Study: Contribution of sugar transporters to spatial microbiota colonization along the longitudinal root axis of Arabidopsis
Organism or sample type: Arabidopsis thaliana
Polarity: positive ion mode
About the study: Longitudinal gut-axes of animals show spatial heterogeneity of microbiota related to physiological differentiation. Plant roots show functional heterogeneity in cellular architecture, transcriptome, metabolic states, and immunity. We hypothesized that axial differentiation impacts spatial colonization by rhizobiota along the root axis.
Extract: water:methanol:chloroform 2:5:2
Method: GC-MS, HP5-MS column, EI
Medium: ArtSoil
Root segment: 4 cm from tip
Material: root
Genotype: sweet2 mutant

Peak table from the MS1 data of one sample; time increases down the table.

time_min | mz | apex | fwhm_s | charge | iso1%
19.96 | 263.0 | 2.2e3 | 2 | 1 | 30
19.96 | 463.2 | 2.1e3 | 2 | - | -
19.96 | 374.1 | 1.9e3 | 2 | 1 | 41
19.96 | 187.0 | 1.9e3 | 2 | - | -
19.96 | 154.0 | 1.8e3 | 2 | - | -
19.96 | 275.0 | 1.7e3 | 2 | 1 | 21
19.96 | 277.1 | 1.7e3 | 2 | - | -
19.96 | 194.0 | 1.6e3 | 2 | - | -
19.96 | 373.1 | 1.5e3 | 2 | - | -
19.96 | 325.9 | 1.5e3 | 2 | - | -
19.96 | 405.0 | 1.4e3 | 4 | 1 | 42
19.96 | 278.0 | 1.3e3 | 2 | - | -
19.96 | 467.2 | 1.3e3 | 2 | 1 | 48
19.96 | 280.0 | 1.2e3 | 2 | - | -
19.96 | 298.0 | 1.2e3 | 2 | - | -
19.96 | 178.0 | 1.2e3 | 2 | - | -
19.96 | 369.1 | 7.5e3 | 2 | 1 | 41
19.96 | 233.1 | 6.0e3 | 2 | - | -
19.96 | 265.0 | 5.4e3 | 2 | 1 | 29
19.96 | 401.0 | 5.4e3 | 2 | 1 | 38
19.96 | 327.0 | 5.4e3 | 2 | 1 | 33
19.96 | 293.1 | 5.2e3 | 2 | 1 | 32
19.96 | 145.0 | 5.2e3 | 2 | - | -
19.96 | 435.2 | 4.5e3 | 2 | - | -
19.96 | 343.0 | 3.9e3 | 2 | 1 | 36
19.96 | 505.1 | 3.8e3 | 2 | 1 | 31
19.96 | 317.1 | 3.6e3 | 2 | - | -
19.96 | 173.0 | 3.6e3 | 2 | - | -
19.96 | 325.0 | 3.6e3 | 2 | - | -
19.96 | 255.0 | 3.6e3 | 2 | - | -
19.96 | 399.0 | 2.7e3 | 2 | - | -
19.96 | 436.2 | 2.7e3 | 2 | - | -
19.96 | 153.0 | 2.6e3 | 2 | - | -
19.96 | 269.0 | 2.3e3 | 3 | - | -
19.96 | 339.0 | 2.3e3 | 2 | - | -
19.96 | 475.0 | 2.2e3 | 2 | 1 | 42
19.96 | 464.2 | 1.9e3 | 2 | - | -
19.96 | 167.0 | 1.9e3 | 2 | - | -
19.96 | 489.0 | 1.8e3 | 2 | - | -
19.96 | 210.0 | 1.5e3 | 3 | - | -
19.96 | 535.0 | 1.4e3 | 2 | 1 | 42
19.96 | 235.0 | 1.3e3 | 2 | - | -
19.96 | 377.1 | 1.3e3 | 2 | - | -
19.96 | 458.9 | 1.3e3 | 1 | - | -
19.96 | 184.0 | 1.2e3 | 3 | - | -
19.96 | 384.9 | 1.2e3 | 2 | - | -
19.97 | 279.0 | 3.1e3 | 2 | - | -
19.97 | 460.9 | 1.9e3 | 2 | 1 | 38
19.97 | 403.0 | 1.8e3 | 2 | 1 | 35
19.97 | 256.0 | 1.5e3 | 2 | - | -
19.97 | 577.1 | 1.4e3 | 2 | 1 | 51
19.97 | 400.0 | 1.4e3 | 2 | - | -
19.97 | 413.0 | 1.2e3 | 2 | - | -
19.97 | 178.9 | 1.2e3 | 7 | - | -
19.97 | 164.9 | 1.2e3 | 17 | - | -
19.97 | 417.0 | 1.6e3 | 2 | 1 | 38
19.98 | 254.0 | 1.4e3 | 25 | - | -
19.98 | 197.0 | 5.9e3 | 2 | 1 | 17
20.00 | 284.0 | 2.6e3 | 2 | - | -
20.01 | 145.0 | 3.0e3 | 2 | - | -
20.01 | 84.0 | 1.9e3 | 2 | - | -
20.01 | 313.2 | 4.2e3 | 2 | 1 | 32
20.01 | 111.0 | 3.1e3 | 2 | - | -
20.01 | 82.0 | 1.7e3 | 2 | - | -
20.01 | 123.0 | 1.5e3 | 2 | - | -
20.01 | 330.2 | 1.4e3 | 2 | - | -
20.01 | 139.0 | 1.4e3 | 2 | - | -
20.01 | 297.2 | 1.3e3 | 2 | - | -
20.01 | 469.3 | 1.1e3 | 2 | 1 | 40
20.02 | 201.1 | 6.5e3 | 2 | 1 | 22
20.02 | 329.2 | 3.4e3 | 2 | - | -
20.02 | 213.1 | 3.4e3 | 2 | 1 | 25
20.02 | 83.1 | 3.2e3 | 2 | - | -
20.02 | 95.0 | 2.7e3 | 2 | - | -
20.02 | 98.0 | 2.3e3 | 2 | - | -
20.02 | 70.0 | 2.2e3 | 3 | - | -
20.02 | 247.1 | 2.1e3 | 2 | - | -
20.02 | 112.1 | 1.8e3 | 2 | - | -
20.02 | 156.0 | 1.4e3 | 2 | - | -
20.02 | 130.1 | 1.4e3 | 3 | - | -
20.02 | 172.0 | 1.1e3 | 2 | - | -
20.09 | 154.0 | 1.1e3 | 3 | - | -
20.10 | 145.0 | 3.3e3 | 2 | - | -
20.10 | 159.0 | 3.2e3 | 2 | - | -
20.10 | 98.0 | 3.1e3 | 2 | - | -
20.10 | 231.1 | 2.8e3 | 2 | - | -
20.10 | 70.0 | 2.6e3 | 3 | - | -
20.10 | 91.0 | 2.4e3 | 3 | - | -
20.10 | 229.1 | 2.3e3 | 2 | - | -
20.10 | 82.0 | 1.9e3 | 3 | - | -
20.10 | 257.0 | 1.5e3 | 3 | - | -
20.10 | 313.2 | 6.9e3 | 2 | 1 | 29
20.10 | 213.1 | 4.2e3 | 2 | 1 | 26
20.10 | 169.0 | 3.6e3 | 2 | - | -
20.10 | 81.1 | 2.5e3 | 3 | - | -
20.10 | 172.1 | 2.4e3 | 2 | - | -
20.10 | 84.0 | 2.3e3 | 2 | - | -
20.10 | 246.1 | 2.3e3 | 2 | - | -
20.10 | 228.1 | 2.2e3 | 2 | - | -
20.10 | 469.3 | 2.1e3 | 2 | 1 | 37
